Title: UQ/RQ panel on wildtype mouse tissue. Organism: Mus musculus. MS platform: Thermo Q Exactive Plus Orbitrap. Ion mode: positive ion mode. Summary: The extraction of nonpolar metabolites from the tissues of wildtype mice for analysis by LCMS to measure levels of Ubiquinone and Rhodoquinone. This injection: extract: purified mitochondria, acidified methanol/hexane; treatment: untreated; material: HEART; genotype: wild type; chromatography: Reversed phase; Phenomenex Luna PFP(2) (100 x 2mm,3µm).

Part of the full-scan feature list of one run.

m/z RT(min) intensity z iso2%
684.258 0.41 8.8e5 - -
671.201 0.42 3.7e5 1 9
689.211 0.42 3.6e5 1 -
686.276 0.42 6.9e4 - -
698.272 0.42 2.3e5 - -
666.246 0.42 6.3e5 1 9
901.211 0.42 6.4e4 1 37
723.191 0.43 3.8e5 1 11
769.193 0.43 2.5e5 1 10
761.147 0.43 9.6e4 1 -
759.157 0.43 1.5e5 - -
729.208 0.43 1.3e5 - -
871.251 0.43 9.2e4 1 -
739.159 0.43 5.8e5 1 16
707.220 0.43 5.3e5 1 -
709.199 0.43 4.2e5 1 -
738.150 0.43 7.1e4 - -
691.192 0.44 7.1e4 1 -
753.174 0.44 7.5e4 1 17
864.319 0.44 2.6e5 1 -
614.181 0.44 1.7e5 2 -
622.169 0.44 1.5e5 2 -
605.178 0.44 9.4e4 2 -
793.232 0.44 8.4e4 2 -
696.726 0.44 8.0e4 2 -
867.274 0.44 7.1e4 - -
704.221 0.44 5.1e5 - -
704.713 0.44 3.2e5 1 4
785.238 0.44 8.9e4 2 -
784.223 0.44 6.7e4 2 -
712.200 0.45 6.6e5 2 -
685.251 0.45 4.6e5 1 8
875.270 0.45 2.9e5 2 -
846.309 0.45 2.3e5 1 13
878.338 0.45 1.3e5 1 12
613.164 0.45 9.9e4 2 -
890.267 0.45 8.9e4 1 -
629.177 0.45 7.8e4 2 -
621.188 0.45 7.7e4 2 -
702.267 0.45 3.0e6 1 -
883.260 0.45 3.5e5 2 -
711.212 0.45 2.0e5 2 -
705.203 0.45 1.5e5 1 -
696.224 0.45 1.1e5 1 -
699.269 0.45 9.1e4 1 -
874.259 0.45 7.1e4 - -
882.276 0.45 7.5e4 2 -
813.694 0.47 1.4e5 - -
874.737 0.47 1.4e5 - -
812.635 0.47 1.0e5 - -
806.569 0.47 4.1e6 1 24
834.600 0.47 1.6e6 1 -
760.583 0.47 9.0e5 1 -
788.621 0.47 6.3e5 1 -
758.569 0.47 6.0e5 - -
810.598 0.47 4.7e5 1 -
832.584 0.47 4.5e5 1 -
759.560 0.47 2.7e5 - -
844.685 0.47 1.7e5 1 -
732.549 0.47 1.1e5 1 -
814.675 0.47 1.0e5 - -
954.786 0.47 7.3e4 1 -
768.560 0.47 6.8e4 1 -
782.570 0.48 1.5e6 1 24
786.600 0.48 7.1e5 1 -
734.569 0.48 5.8e5 1 12
900.742 0.48 5.4e5 1 23
815.701 0.48 4.8e5 1 18
836.620 0.48 3.5e5 - -
762.600 0.48 3.2e5 1 -
926.757 0.48 2.0e5 1 -
928.770 0.48 1.7e5 1 19
886.760 0.48 9.4e4 1 31
870.698 0.48 7.9e4 1 -
716.283 0.48 8.1e5 1 -
792.555 0.48 7.3e5 1 16
730.303 0.48 1.2e5 1 9
828.300 0.48 9.2e4 1 -
830.550 0.48 9.2e4 - -
658.258 0.48 6.5e4 - -
649.210 0.48 1.8e5 1 8
652.412 0.48 7.8e4 1 -
735.256 0.48 1.9e5 - -
719.204 0.48 1.9e5 2 -
608.388 0.48 1.1e5 1 -
890.777 0.48 6.8e4 - -
721.241 0.49 1.4e5 1 -
695.208 0.49 1.1e5 - -
705.201 0.49 9.8e4 - -
703.703 0.49 7.4e4 - -
600.231 0.49 1.9e5 1 21
759.159 0.49 9.8e4 - -
828.547 0.49 1.5e5 1 -
855.228 0.50 7.0e5 - -
839.257 0.50 5.5e5 1 -
733.233 0.50 6.6e4 - -
617.220 0.50 5.4e6 1 8
603.205 0.50 3.5e6 1 12
677.204 0.50 1.8e6 1 16
823.290 0.50 4.7e5 1 30
779.274 0.50 4.1e5 1 -
765.258 0.50 3.9e5 1 -
697.168 0.50 2.6e5 - -
747.247 0.50 1.7e5 - -
747.097 0.50 1.6e5 - -
636.223 0.50 1.3e5 2 -
620.224 0.50 1.2e5 - -
633.188 0.50 1.2e5 1 -
657.235 0.50 1.0e5 - -
725.255 0.50 8.7e4 - -
643.207 0.50 8.7e4 - -
837.561 0.50 7.6e4 1 -
693.177 0.50 3.6e6 1 26
661.239 0.50 2.2e6 1 -
801.309 0.50 1.1e6 1 18
720.297 0.50 3.1e5 - -
691.180 0.50 2.4e5 1 -
674.244 0.50 2.2e5 2 -
658.232 0.50 1.7e5 2 -
629.212 0.50 1.4e5 2 -
760.307 0.50 9.8e4 - -
963.360 0.50 8.4e4 - -
652.208 0.50 6.8e4 2 -
899.337 0.50 1.3e6 1 29
815.303 0.50 4.7e5 1 18
663.227 0.50 4.4e5 1 11
841.301 0.50 3.9e5 - -
755.250 0.50 3.6e5 1 28
815.822 0.50 2.9e5 - -
667.238 0.50 2.9e5 2 -
931.271 0.50 2.8e5 1 36
696.755 0.50 2.5e5 1 -
940.369 0.50 1.2e5 - -
818.313 0.50 1.1e5 - -
681.223 0.50 9.9e4 1 -
896.336 0.50 9.6e4 2 -
748.261 0.50 9.5e4 - -
688.271 0.50 8.8e4 2 -
923.336 0.50 6.5e4 - -
737.284 0.51 1.6e7 1 20
639.257 0.51 1.0e7 1 15
615.228 0.51 1.7e6 2 -
855.328 0.51 2.7e5 - -
683.225 0.51 1.6e5 - -
934.360 0.51 1.5e5 1 29
737.010 0.51 1.2e5 2 -
934.848 0.51 1.1e5 1 -
737.558 0.51 1.1e5 - -
704.245 0.51 1.1e5 2 -
926.886 0.51 8.6e4 - -
737.068 0.51 8.4e4 - -
810.317 0.51 7.7e4 2 -
612.266 0.51 6.8e4 - -
990.886 0.51 6.5e4 - -
975.383 0.51 6.3e6 - -
877.355 0.51 3.0e6 1 25
735.276 0.51 1.0e6 - -
978.383 0.51 6.6e5 1 -
843.281 0.51 5.8e5 - -
819.318 0.51 3.9e5 1 12
967.388 0.51 3.3e5 2 -
973.380 0.51 2.4e5 1 -
991.355 0.51 2.3e5 1 -
848.343 0.51 1.8e5 2 -
819.825 0.51 1.4e5 2 -
997.391 0.51 1.3e5 1 -
919.316 0.51 1.1e5 - -
926.370 0.51 1.0e5 1 -
990.372 0.51 1.0e5 - -
996.401 0.51 9.8e4 - -
808.316 0.51 9.2e4 2 -
921.320 0.51 6.4e4 - -
915.382 0.51 5.3e5 2 -
938.370 0.51 2.9e5 2 -
743.269 0.51 2.6e5 - -
981.373 0.51 1.6e5 - -
796.327 0.51 1.5e5 2 -
897.857 0.51 9.0e4 - -
982.357 0.51 7.0e4 - -
689.255 0.51 7.0e4 2 -
786.284 0.51 6.9e4 2 -
853.326 0.51 5.9e5 2 -
742.264 0.51 4.3e5 2 -
743.766 0.51 1.1e5 2 -
980.859 0.51 9.1e4 1 -
715.303 0.51 3.3e7 1 20
953.401 0.51 1.4e7 1 29
953.902 0.51 2.6e6 1 13
834.353 0.51 1.9e6 2 -
886.360 0.51 7.1e5 2 -
735.776 0.51 5.0e5 2 -
715.564 0.51 2.2e5 1 -
854.827 0.51 2.1e5 1 -
844.281 0.51 2.0e5 - -
715.512 0.51 1.9e5 - -
767.317 0.51 1.4e5 2 -
715.801 0.51 1.0e5 1 -
714.967 0.51 8.0e4 - -
715.643 0.51 7.7e4 - -
734.276 0.52 2.0e6 2 -
623.214 0.52 7.1e5 2 -
964.390 0.52 6.3e5 2 -
845.347 0.52 4.8e5 2 -
727.288 0.52 3.0e5 2 -
607.242 0.52 3.0e5 2 -
972.375 0.52 3.0e5 2 -
741.281 0.52 2.9e5 - -
726.289 0.52 2.7e5 2 -
715.040 0.52 2.5e5 - -
715.100 0.52 1.6e5 - -
861.312 0.52 1.4e5 2 -
973.874 0.52 1.3e5 - -
618.733 0.52 1.1e5 1 -
966.881 0.52 9.5e4 - -
625.203 0.52 9.4e4 1 -
732.326 0.52 6.7e4 - -
764.219 0.52 6.4e4 - -
759.268 0.52 1.8e5 - -
980.370 0.52 1.7e5 - -
608.742 0.52 1.4e5 - -
636.325 0.52 1.0e5 - -
898.351 0.52 9.5e4 2 -
976.386 0.52 2.6e6 1 -
815.677 0.52 1.0e5 - -
769.221 0.52 2.6e6 1 39
773.218 0.52 3.8e5 1 -
856.336 0.52 2.1e5 2 -
993.348 0.52 9.0e4 - -
753.251 0.53 1.4e6 1 -
737.784 0.53 2.7e5 1 8
767.221 0.53 1.3e5 1 -
635.141 0.53 1.2e5 1 -
815.694 0.53 1.2e5 1 15
619.166 0.53 1.2e5 1 -
842.305 0.53 1.4e5 - -
775.222 0.53 1.1e5 - -
900.738 0.53 1.0e5 - -
904.589 0.53 1.6e5 - -
791.204 0.53 1.4e5 1 28
603.205 0.54 1.9e6 1 11
617.220 0.54 1.8e6 - -
627.534 0.54 2.5e5 - -
619.223 0.54 1.5e5 - -
765.256 0.54 1.1e5 1 -
702.270 0.54 8.4e4 1 -
760.335 0.54 4.5e5 1 16
671.117 0.54 1.3e5 - -
922.386 0.54 1.2e5 1 -
998.433 0.54 1.0e5 - -
673.116 0.54 7.0e4 1 28
684.287 0.54 2.2e6 1 11
846.339 0.54 2.5e5 - -
655.146 0.54 1.6e5 1 40
608.241 0.55 1.6e6 1 7
706.271 0.55 3.3e5 - -
626.260 0.55 1.0e5 - -
788.309 0.55 6.6e4 - -
630.223 0.55 2.8e5 1 9
612.129 0.55 1.3e5 1 45
625.189 0.55 1.3e5 - -
728.250 0.55 9.5e4 - -
700.175 0.55 6.8e4 1 34
783.573 0.67 1.2e5 - -
806.570 0.68 6.2e5 1 -
788.638 0.69 9.7e4 1 -
701.287 0.70 6.8e4 1 30
647.368 0.70 2.6e5 1 9
685.315 0.70 8.7e4 1 8
671.325 0.70 8.1e4 1 -
832.591 0.70 6.9e4 - -
782.570 0.70 2.6e5 - -
909.544 0.71 1.0e5 1 -
905.595 0.75 1.1e5 - -
751.513 0.89 1.7e5 - -
768.540 0.89 5.5e5 1 14
752.516 0.89 1.3e5 1 9
773.493 0.89 1.0e5 1 -
904.591 0.90 2.0e5 - -
708.493 0.92 8.2e4 1 14
864.630 0.93 8.2e4 1 -
664.462 0.94 1.3e5 1 10
788.618 0.94 8.0e4 - -
887.566 0.95 1.3e5 - -
820.600 0.96 1.3e5 1 18
620.438 0.97 1.3e5 1 -
776.573 0.98 2.0e5 1 14
888.569 0.99 6.8e4 - -
628.540 1.00 1.5e5 - -
732.547 1.00 2.8e5 1 -
688.521 1.03 3.4e5 1 11
644.495 1.06 4.2e5 1 8
600.469 1.10 3.3e5 1 12
746.564 1.15 1.7e5 1 13
627.535 1.18 3.3e5 - -
702.537 1.18 1.8e5 1 -
793.558 1.22 3.0e5 1 -
658.511 1.22 2.3e5 1 11
788.618 1.23 8.3e4 - -
792.556 1.24 5.9e5 - -
614.485 1.26 2.5e5 1 -
788.641 1.26 7.7e4 - -
804.606 1.29 8.5e4 1 -
788.618 1.35 8.0e4 1 -
716.553 1.37 1.5e5 1 -
672.527 1.42 1.8e5 1 12
628.505 1.48 2.0e5 - -
629.517 1.49 6.6e4 - -
628.540 1.56 1.4e5 - -
730.569 1.62 6.4e4 1 -
616.177 1.64 1.5e5 1 -
769.558 1.67 8.7e4 - -
686.542 1.69 6.8e4 1 -
642.516 1.76 8.0e4 1 -
788.617 1.87 1.0e5 1 -
768.555 1.87 1.8e5 - -
630.193 2.63 1.2e5 1 11
788.638 2.65 9.2e4 1 -
788.617 2.67 8.2e4 - -
788.618 2.95 7.2e4 - -
629.548 3.89 6.5e4 1 18
837.538 3.90 7.7e4 1 -
758.570 3.93 1.3e6 1 -
806.570 3.93 8.5e5 1 -
760.583 3.93 7.4e5 1 -
808.584 3.93 5.1e5 1 -
786.601 3.93 5.0e5 1 -
784.586 3.93 4.7e5 1 -
810.601 3.93 4.6e5 1 -
782.569 3.93 4.5e5 1 -
734.571 3.93 4.3e5 1 11
788.629 3.93 3.4e5 1 -
780.553 3.93 2.5e5 1 -
830.561 3.93 2.0e5 1 -
762.611 3.93 1.8e5 1 -
832.584 3.93 1.7e5 1 -
856.578 3.93 1.4e5 1 -
828.547 3.93 1.3e5 1 -
756.553 3.93 8.6e4 1 -
818.594 3.93 8.6e4 1 90
603.535 3.93 7.0e4 - -
804.553 3.93 6.6e4 1 -
834.603 3.94 8.2e5 1 -
900.743 3.94 3.1e5 1 24
815.704 3.94 1.6e5 1 -
793.575 3.94 1.3e5 - -
926.760 3.94 1.1e5 1 -
844.692 3.94 9.8e4 1 -
928.774 3.94 9.7e4 1 19
732.553 3.94 6.6e4 1 -
790.557 3.95 3.4e5 1 -
605.549 3.95 9.5e4 1 12
836.555 3.98 1.6e5 - -
840.549 4.00 1.1e5 1 -
794.576 4.00 1.1e5 1 40
744.566 4.00 7.5e4 1 -
724.528 4.04 8.3e4 1 29
750.543 4.05 6.8e4 - -
812.507 4.08 2.9e5 1 19
766.538 4.08 8.0e4 1 -
628.196 4.09 1.8e6 1 46
788.517 4.09 1.1e5 - -
678.480 4.09 1.1e5 1 -
634.454 4.10 1.1e5 - -
817.460 4.11 7.9e4 1 17
635.472 4.11 7.3e4 - -
600.471 4.11 7.2e4 - -
648.388 4.12 2.5e5 - -
676.418 4.12 9.9e4 - -
716.551 4.12 9.1e4 1 -
610.623 4.12 7.8e4 1 -
906.551 4.12 7.6e4 1 36
631.362 4.12 7.4e4 - -
658.510 4.12 7.4e4 1 -
614.481 4.14 7.5e4 - -
672.525 4.15 1.2e5 1 -
722.508 4.15 1.1e5 - -
688.519 4.15 8.0e4 - -
628.501 4.16 1.3e5 1 -
871.541 4.16 7.8e4 - -
730.573 4.16 7.0e4 - -
642.511 4.18 1.0e5 - -
700.554 4.18 7.6e4 - -
751.563 4.19 6.5e4 - -
897.557 4.20 1.1e5 - -
612.504 4.20 8.3e4 1 -
635.494 4.20 7.0e4 2 -
648.482 4.21 1.1e5 2 -
656.536 4.21 6.6e4 - -
856.520 4.22 1.4e5 1 -
619.459 4.22 8.7e4 - -
693.544 4.22 7.0e4 - -
620.437 4.23 1.5e5 - -
708.493 4.23 1.5e5 - -
934.570 4.23 1.3e5 1 -
702.215 4.24 2.4e6 1 53
632.395 4.24 1.1e6 1 -
607.392 4.24 9.9e5 - -
615.370 4.24 7.6e5 1 11
641.367 4.24 2.8e5 1 17
685.394 4.24 2.4e5 1 14
